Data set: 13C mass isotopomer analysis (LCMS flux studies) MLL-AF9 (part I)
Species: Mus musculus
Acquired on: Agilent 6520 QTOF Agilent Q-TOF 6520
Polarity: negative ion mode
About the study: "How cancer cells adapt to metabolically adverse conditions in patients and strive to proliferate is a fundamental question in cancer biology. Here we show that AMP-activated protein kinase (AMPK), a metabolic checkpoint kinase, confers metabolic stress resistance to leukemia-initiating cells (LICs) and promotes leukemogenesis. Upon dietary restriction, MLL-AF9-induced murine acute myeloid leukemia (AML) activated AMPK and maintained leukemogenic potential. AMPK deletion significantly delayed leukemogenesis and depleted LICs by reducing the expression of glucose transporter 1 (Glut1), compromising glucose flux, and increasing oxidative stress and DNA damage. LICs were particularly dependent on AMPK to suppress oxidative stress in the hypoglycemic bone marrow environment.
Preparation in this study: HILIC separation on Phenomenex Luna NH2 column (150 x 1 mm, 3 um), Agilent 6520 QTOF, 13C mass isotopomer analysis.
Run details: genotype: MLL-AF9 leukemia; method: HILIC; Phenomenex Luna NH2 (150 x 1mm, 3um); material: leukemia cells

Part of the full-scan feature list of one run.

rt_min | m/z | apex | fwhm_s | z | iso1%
31.15 | 526.320 | 2.0e3 | 48 | - | -
31.18 | 525.139 | 1.3e3 | 91 | - | -
31.20 | 1162.305 | 1.2e3 | 62 | - | -
31.21 | 525.319 | 4.9e3 | 52 | - | -
31.21 | 572.481 | 2.0e3 | 49 | - | -
31.23 | 154.946 | 1.9e3 | 84 | - | -
31.23 | 542.469 | 1.7e3 | 94 | - | -
31.23 | 771.555 | 1.6e3 | 123 | - | -
31.26 | 527.314 | 2.3e3 | 63 | - | -
31.26 | 681.555 | 1.8e3 | 9 | - | -
31.26 | 601.448 | 1.2e3 | 5 | - | -
31.28 | 703.517 | 2.3e3 | 123 | 1 | 35
31.28 | 572.476 | 1.6e3 | 8 | - | -
31.28 | 312.908 | 1.4e3 | 50 | - | -
31.30 | 466.139 | 1.9e3 | 9 | - | -
31.31 | 439.282 | 2.4e3 | 42 | - | -
31.31 | 772.555 | 1.2e3 | 18 | - | -
31.33 | 586.505 | 2.1e3 | 71 | - | -
31.33 | 539.324 | 1.3e3 | 41 | - | -
31.35 | 823.577 | 5.7e3 | 175 | - | -
31.36 | 406.156 | 3.0e3 | 203 | - | -
31.36 | 519.273 | 2.3e3 | 51 | 1 | 31
31.38 | 577.493 | 1.4e3 | 5 | - | -
31.40 | 289.061 | 2.0e3 | 9 | - | -
31.40 | 407.154 | 1.4e3 | 55 | - | -
31.40 | 331.103 | 1.3e3 | 15 | - | -
31.43 | 312.905 | 1.4e3 | 11 | - | -
31.46 | 517.147 | 1.6e3 | 67 | 1 | 40
31.48 | 518.278 | 3.7e3 | 66 | - | -
31.48 | 871.684 | 1.8e3 | 89 | - | -
31.50 | 746.559 | 2.5e3 | 83 | - | -
31.50 | 539.327 | 1.3e3 | 5 | - | -
31.51 | 654.554 | 1.8e3 | 10 | - | -
31.51 | 632.506 | 1.5e3 | 71 | - | -
31.51 | 463.325 | 1.3e3 | 23 | - | -
31.51 | 775.152 | 1.3e3 | 83 | - | -
31.53 | 466.140 | 2.3e3 | 12 | - | -
31.55 | 274.051 | 2.0e3 | 109 | - | -
31.55 | 740.524 | 1.7e3 | 62 | - | -
31.55 | 872.682 | 1.3e3 | 106 | - | -
